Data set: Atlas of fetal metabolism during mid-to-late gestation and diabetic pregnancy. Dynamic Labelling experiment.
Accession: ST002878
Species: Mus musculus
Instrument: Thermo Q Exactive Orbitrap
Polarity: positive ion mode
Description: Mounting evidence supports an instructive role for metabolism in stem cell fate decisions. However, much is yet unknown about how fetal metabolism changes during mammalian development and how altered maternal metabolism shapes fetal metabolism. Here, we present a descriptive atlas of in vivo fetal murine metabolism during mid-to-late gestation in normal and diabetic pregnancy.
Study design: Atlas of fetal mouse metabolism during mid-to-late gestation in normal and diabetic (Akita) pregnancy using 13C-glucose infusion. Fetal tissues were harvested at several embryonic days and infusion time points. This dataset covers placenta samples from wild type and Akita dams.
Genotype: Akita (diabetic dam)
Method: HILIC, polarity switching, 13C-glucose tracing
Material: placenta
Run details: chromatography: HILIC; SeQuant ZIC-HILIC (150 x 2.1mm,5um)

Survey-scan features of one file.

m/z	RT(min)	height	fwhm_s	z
400.1437	9.90	4.4e4	17	-
278.5715	9.90	4.0e4	13	-
293.0968	9.90	2.5e4	13	-
168.0684	9.90	2.4e4	38	-
228.1950	9.90	2.0e4	634	-
846.3050	9.90	1.6e4	24	-
851.2600	9.90	1.5e4	24	-
183.9645	9.90	1.3e4	13	-
84.0448	9.90	1.2e4	76	-
222.1119	9.90	1.1e4	925	-
354.0249	9.90	1.1e4	20	-
856.5333	9.90	1.1e4	55	-
306.8506	9.90	9.7e3	17	-
256.2625	9.90	8.4e3	159	-
226.1066	9.90	8.2e3	86	-
220.1322	9.90	6.6e3	693	-
433.3294	9.90	6.4e3	96	-
197.1531	9.90	6.0e3	192	-
169.1331	9.90	5.5e3	226	-
156.1379	9.90	5.0e3	869	-
401.2458	9.90	4.8e3	124	-
125.0820	9.90	4.3e3	134	-
185.1168	9.90	4.2e3	200	-
355.0175	9.96	4.8e4	17	-
262.8870	9.96	4.1e4	17	-
263.0863	9.96	3.9e4	14	-
245.0759	9.96	3.0e4	10	-
284.8688	9.96	2.8e4	17	-
204.9125	9.96	2.5e4	27	-
180.8940	9.96	1.9e4	24	-
829.2790	9.96	1.3e4	21	-
137.0706	9.96	4.5e3	213	-
386.2300	10.02	6.0e3	14	-
191.1636	10.02	2.8e3	14	-
130.0860	10.08	3.4e4	31	-
130.1224	10.08	1.1e4	17	-
185.9898	10.08	8.6e3	79	-
249.0707	10.08	7.9e3	14	-
164.9296	10.14	4.9e4	166	-
142.9477	10.14	3.3e4	149	-
186.9114	10.14	2.6e4	38	-
112.1083	10.14	1.5e4	59	-
227.1147	10.14	1.5e4	21	-
226.9035	10.14	1.2e4	38	-
242.9064	10.14	1.0e4	166	-
124.9373	10.14	7.8e3	38	-
266.8959	10.14	6.4e3	31	-
180.9034	10.14	6.0e3	116	-
380.8726	10.14	4.6e3	24	-
354.0342	10.14	4.5e3	28	-
242.8776	10.14	3.0e3	21	-
340.8808	10.19	1.0e4	35	-
246.9209	10.19	4.6e3	163	-
346.8793	10.19	4.1e3	28	-
202.8852	10.19	4.1e3	38	-
160.9009	10.19	3.9e3	38	-
426.8386	10.19	3.2e3	24	-
207.9715	10.25	6.0e3	38	-
151.0750	10.25	2.4e3	28	-
628.0637	10.31	5.3e4	18	1
650.0455	10.31	3.2e4	18	-
672.0270	10.31	1.9e4	18	-
627.1980	10.31	1.8e4	14	-
152.0562	10.31	1.6e4	18	-
445.1629	10.31	1.6e4	21	-
831.1092	10.31	5.9e3	35	-
234.0882	10.31	4.1e3	38	-
831.1944	10.31	3.7e3	31	-
152.0702	10.31	3.5e3	62	-
250.9991	10.31	3.2e3	166	-
245.1487	10.31	2.8e3	59	-
207.1738	10.31	2.5e3	28	-
131.0812	10.31	2.4e3	35	-
193.0942	10.37	6.2e4	72	1
188.1151	10.37	4.1e4	17	-
506.9557	10.37	3.6e4	17	-
309.1643	10.37	2.9e4	62	1
375.2221	10.37	2.9e4	17	-
102.1279	10.37	2.7e4	32	-
528.9375	10.37	2.6e4	17	-
466.0116	10.37	2.4e4	14	-
609.0917	10.37	2.1e4	14	-
209.0681	10.37	1.8e4	65	-
612.1018	10.37	1.8e4	18	-
487.9937	10.37	5.9e3	14	-
234.0640	10.37	4.1e3	35	-
280.2624	10.37	4.1e3	103	-
371.0221	10.37	3.7e3	93	-
112.1188	10.37	3.5e3	116	-
232.0398	10.37	3.0e3	38	-
332.1841	10.37	3.0e3	42	-
502.0003	10.43	2.9e4	17	-
550.9191	10.43	1.5e4	17	-
161.1361	10.43	5.9e3	34	-
110.1046	10.43	3.4e3	191	-
172.1691	10.43	3.1e3	35	-
212.1046	10.48	2.0e4	68	-
112.0757	10.48	8.6e3	17	-
218.1492	10.48	5.0e3	31	-
113.0961	10.48	4.0e3	59	-
400.8851	10.48	3.9e3	31	-
537.0968	10.54	1.2e4	14	-
191.1134	10.54	1.2e4	24	-
406.2011	10.54	5.9e3	179	-
126.1023	10.60	5.4e4	10	-
306.0741	10.60	1.2e4	14	-
212.1081	10.60	8.8e3	83	-
320.9531	10.60	7.2e3	14	-
173.1029	10.60	5.0e3	20	-
83.0859	10.60	4.1e3	186	-
120.0555	10.60	3.9e3	177	-
268.1029	10.60	2.8e3	30	-
258.9791	10.66	6.0e4	17	1
483.9894	10.66	2.7e4	14	-
280.9609	10.66	2.5e4	17	-
154.9687	10.66	2.0e4	14	-
147.1124	10.66	1.9e4	20	-
252.9710	10.66	1.5e4	14	-
315.0784	10.66	6.5e3	31	-
129.1020	10.66	6.4e3	24	-
121.0647	10.66	4.5e3	62	-
165.0906	10.66	3.7e3	146	-
123.0915	10.66	3.3e3	71	-
262.1234	10.66	3.2e3	34	-
199.0959	10.66	2.9e3	65	-
253.1787	10.66	2.9e3	65	-
177.1269	10.66	2.9e3	69	-
205.1541	10.71	3.4e4	17	-
121.0283	10.71	3.1e3	68	-
109.0761	10.77	7.0e4	23	1
341.0019	10.77	2.7e4	17	-
127.0387	10.77	5.8e3	23	-
137.0592	10.77	3.0e3	37	-
362.9837	10.82	3.0e4	20	-
384.9655	10.82	2.1e4	20	-
326.0015	10.82	2.1e4	13	-
406.9474	10.82	1.5e4	17	-
328.0737	10.82	1.4e4	13	-
329.0119	10.82	1.4e4	17	-
186.1596	10.88	1.2e4	30	-
617.1036	10.88	5.6e3	17	-
85.0764	10.88	3.0e3	142	-
271.2255	10.88	2.9e3	34	-
249.1840	10.88	2.7e3	48	-
327.0765	10.88	2.6e3	61	-
288.9473	10.88	2.5e3	14	-
266.9656	10.94	9.3e3	24	-
213.1841	10.94	4.3e3	141	-
292.8749	10.94	3.5e3	27	-
354.0344	10.94	2.7e3	20	-
197.1166	10.94	2.7e3	31	-
96.0640	10.94	2.5e3	44	-
346.8797	10.99	3.7e3	94	-
112.1088	11.05	1.3e4	71	-
161.1281	11.05	1.0e4	41	-
212.1272	11.05	3.4e3	38	-
151.0862	11.05	3.4e3	142	-
202.8852	11.05	3.3e3	68	-
149.0957	11.05	3.1e3	163	-
354.2087	11.05	2.7e3	41	-
183.1376	11.05	2.7e3	34	-
112.1081	11.11	1.4e4	104	-
204.1469	11.11	1.4e4	17	-
158.1284	11.11	1.1e4	21	-
203.1584	11.11	5.7e3	14	-
255.2308	11.11	3.1e3	55	-
80.0250	11.16	2.9e3	27	-
78.9561	11.16	2.5e3	58	-
122.0267	11.22	7.2e3	27	-
115.1230	11.22	4.8e3	123	-
243.9356	11.22	4.7e3	141	-
444.2680	11.22	3.3e3	20	-
101.0792	11.22	2.5e3	31	-
301.1511	11.28	2.5e4	20	-
250.8909	11.28	9.5e3	124	-
250.0372	11.28	5.4e3	17	-
140.0370	11.28	5.2e3	27	-
129.9566	11.28	4.4e3	166	-
163.1073	11.28	4.1e3	14	-
116.1069	11.34	2.0e4	27	-
279.6850	11.34	1.7e4	24	2
213.1199	11.34	1.2e4	17	-
370.2318	11.34	3.3e3	96	-
128.0816	11.34	2.6e3	77	-
523.9958	11.40	7.5e4	13	1
545.9777	11.40	2.0e4	13	-
155.0786	11.40	2.0e4	24	-
70.0657	11.40	1.4e4	27	-
177.0605	11.40	1.4e4	20	-
567.9599	11.40	1.3e4	13	-
252.0243	11.40	7.5e3	158	-
217.0529	11.40	7.0e3	17	-
589.9419	11.40	6.4e3	13	-
224.8805	11.40	4.3e3	34	-
138.0910	11.40	4.2e3	196	-
113.1185	11.40	3.4e3	117	-
130.9575	11.40	3.0e3	44	-
140.0815	11.40	2.9e3	65	-
126.0217	11.40	2.8e3	47	-
155.9899	11.40	2.4e3	20	-
145.1331	11.45	8.2e3	23	-
537.6594	11.45	3.8e3	17	-
317.9956	11.45	3.5e3	101	-
341.0019	11.50	1.6e4	13	-
239.1130	11.50	1.0e4	20	-
290.8830	11.50	8.0e3	101	-
380.8727	11.50	6.2e3	71	-
714.8903	11.50	5.5e3	40	-
146.9252	11.50	5.2e3	170	-
340.8807	11.56	1.2e4	114	-
344.8907	11.56	8.2e3	124	-
714.9754	11.56	5.1e3	23	-
184.9194	11.56	4.5e3	169	-
149.1321	11.56	3.0e3	48	-
350.2270	11.62	1.0e4	27	-
400.8551	11.62	2.9e3	27	-
288.8955	11.62	2.9e3	27	-
714.4723	11.67	5.3e3	40	3
779.4228	11.67	3.8e3	37	-
445.1177	11.67	3.3e3	163	-
130.0860	11.73	7.2e4	13	-
234.9169	11.73	4.5e4	131	-
274.9092	11.73	2.9e4	128	-
175.1437	11.73	2.5e4	17	-
168.9456	11.73	2.4e4	134	-
304.8982	11.73	1.8e4	134	1
296.0504	11.73	7.3e3	121	-
779.6988	11.73	5.4e3	44	-
779.5144	11.73	5.0e3	20	-
264.8882	11.73	4.9e3	104	-
209.1531	11.73	4.1e3	166	-
356.8543	11.73	3.8e3	104	-
362.0214	11.73	3.7e3	118	-
116.0980	11.73	3.7e3	13	-
388.8538	11.73	3.5e3	30	-
99.0806	11.73	3.3e3	37	-
338.8684	11.73	3.3e3	107	-
262.1427	11.73	3.2e3	71	-
206.0664	11.73	2.8e3	27	-
253.1787	11.73	2.7e3	50	-
144.9271	11.79	6.4e4	176	-
144.1379	11.79	1.5e4	23	-
266.9135	11.79	1.2e4	131	-
322.9089	11.79	9.6e3	128	-
714.7242	11.79	8.1e3	41	-
404.8570	11.79	7.9e3	134	-
366.8725	11.79	7.0e3	128	-
184.8884	11.79	6.9e3	33	-
233.1487	11.79	5.6e3	14	-
240.9175	11.79	5.2e3	118	-
202.0679	11.79	4.9e3	170	-
160.9010	11.79	4.8e3	124	-
266.8959	11.79	4.2e3	121	-
137.0246	11.79	4.1e3	176	-
381.8786	11.79	4.0e3	118	-
357.9878	11.79	3.5e3	77	-
322.8656	11.79	3.5e3	104	-
299.2569	11.79	3.4e3	138	-
256.0580	11.79	3.0e3	33	-
172.1691	11.79	2.9e3	40	-
162.0757	11.79	2.9e3	43	-
354.0342	11.79	2.7e3	30	-
244.9318	11.84	1.3e4	173	-
714.6406	11.84	1.2e4	33	-
190.1565	11.84	1.1e4	17	-
426.8388	11.84	4.8e3	121	-
446.8417	11.84	3.9e3	64	-
224.8805	11.84	3.9e3	16	-
779.6070	11.84	3.8e3	17	-
375.9012	11.84	3.6e3	60	-
186.1849	11.84	3.1e3	40	-
108.0445	11.84	2.7e3	94	-
415.2092	11.84	2.6e3	26	-
88.1124	11.90	2.7e4	27	-
300.8837	11.90	7.9e3	124	-
714.5563	11.90	7.6e3	37	-
202.9330	11.90	7.5e3	121	-
332.1838	11.90	3.5e3	71	-
444.8476	11.90	3.3e3	101	-
370.2319	11.90	2.7e3	20	-
316.1869	11.95	6.3e3	84	-
187.1072	11.95	3.2e3	57	-
212.0802	12.01	7.3e3	84	-
360.8627	12.01	4.6e3	114	-
223.1684	12.01	2.3e3	16	-
292.8749	12.06	3.2e3	46	-
364.8643	12.12	4.1e3	118	-
487.2112	12.17	3.9e4	23	1
509.1930	12.17	1.1e4	16	-
163.1073	12.17	4.8e3	26	-
332.8672	12.17	3.9e3	118	-
321.9121	12.17	2.8e3	50	-
131.0811	12.17	2.4e3	23	-
347.1410	12.23	3.5e4	23	1
369.1228	12.23	8.4e3	23	-
161.1201	12.23	7.6e3	13	-
391.1049	12.23	4.0e3	16	-
319.1597	12.23	3.8e3	30	-
245.1486	12.23	2.1e3	23	-
116.1069	12.28	1.5e4	26	-
143.1175	12.28	1.1e4	20	-
161.1342	12.28	7.4e3	20	-
245.0838	12.28	5.9e3	13	-
303.9019	12.28	5.1e3	166	-
383.8746	12.28	3.3e3	104	-
388.2520	12.28	3.0e3	57	-
187.0960	12.28	2.7e3	70	-
89.1076	12.28	2.6e3	30	-
372.2146	12.34	2.4e4	20	-
98.0966	12.34	2.1e4	26	-
183.1098	12.34	2.0e4	20	-
205.0917	12.34	1.9e4	20	-
131.0893	12.34	1.6e4	20	-
162.1251	12.34	1.1e4	23	-
218.9481	12.34	3.9e3	114	-
198.1231	12.34	3.2e3	26	-
219.9822	12.34	3.1e3	40	-
168.1014	12.34	2.8e3	17	-
390.8754	12.34	2.7e3	57	-
265.9173	12.34	2.5e3	26	-
140.9587	12.39	9.2e3	152	-
180.1013	12.39	3.8e3	170	-
120.0807	12.39	2.9e3	26	-
143.0699	12.39	2.6e3	70	-
300.9271	12.45	4.8e3	142	-
117.1022	12.51	2.6e4	30	-
218.9356	12.51	7.2e3	131	-
123.0915	12.51	2.4e3	40	-
664.7826	12.56	4.0e4	34	2
194.0976	12.56	4.8e3	77	-
215.0761	12.56	4.5e3	209	-
196.9664	12.56	4.0e3	73	-
675.7727	12.56	3.9e3	17	-
96.0446	12.56	3.6e3	173	-
255.2307	12.56	3.0e3	53	-
137.0593	12.56	2.5e3	47	-
366.0392	12.62	4.0e4	14	-
304.0650	12.62	3.7e4	14	-
388.0210	12.62	2.7e4	14	-
405.1979	12.62	2.5e4	259	-
103.0867	12.62	6.8e3	37	-
335.1562	12.62	6.7e3	80	-
139.0862	12.62	4.2e3	135	-
274.9930	12.62	3.7e3	53	-
391.9588	12.62	3.4e3	111	-
280.9824	12.62	3.3e3	77	-
309.1643	12.62	3.2e3	24	-
150.0909	12.62	3.2e3	53	-
98.0715	12.62	3.1e3	24	-
126.0660	12.62	3.1e3	166	-
262.1426	12.62	3.0e3	73	-
376.2575	12.62	2.7e3	30	-
186.1121	12.62	2.4e3	24	-
206.1514	12.68	3.9e4	23	2
378.8991	12.68	5.5e3	77	-
420.3170	12.68	4.5e3	179	-
140.9711	12.68	3.7e3	107	-
380.8722	12.68	3.5e3	24	-
293.9330	12.73	2.9e3	47	-
300.8962	12.73	2.6e3	27	-
378.8728	12.79	4.1e3	97	-
226.1065	12.84	4.1e3	143	-
153.1018	12.90	5.4e3	70	-
571.0897	12.90	5.0e3	19	-
85.0766	12.90	3.6e3	43	-
225.1840	12.90	3.5e3	50	-
147.1062	12.95	5.8e4	23	-
184.0898	12.95	4.4e4	23	1
112.0758	12.95	4.3e4	26	-
101.1075	12.95	3.9e4	19	-
212.0861	12.95	3.8e4	23	-
130.0815	12.95	3.1e4	16	-
402.1629	12.95	3.0e4	19	-
130.0905	12.95	2.8e4	16	-
236.0720	12.95	2.2e4	53	-
147.1202	12.95	2.1e4	19	-
423.1807	12.95	1.8e4	19	-
212.1080	12.95	1.5e4	40	-
311.0340	12.95	1.5e4	19	-
130.0926	12.95	1.4e4	16	-
337.1808	12.95	1.4e4	13	-
567.2414	12.95	1.3e4	16	-
469.0135	12.95	1.1e4	16	-
147.1020	12.95	1.1e4	19	-
553.1128	12.95	9.8e3	13	-
207.0914	12.95	8.7e3	16	-
479.1204	12.95	8.6e3	16	-
179.0633	12.95	7.9e3	879	-
505.1185	12.95	7.7e3	23	-
445.1628	12.95	7.4e3	36	-
170.0914	12.95	6.7e3	16	-
425.0188	12.95	6.0e3	23	-
129.1384	12.95	5.6e3	218	-
238.1791	12.95	5.0e3	116	-
472.9846	12.95	4.8e3	32	-
156.1097	12.95	4.5e3	36	-
413.0182	12.95	4.3e3	20	-
121.0283	12.95	3.9e3	86	-
481.1008	12.95	3.7e3	13	-
251.1997	12.95	3.2e3	46	-
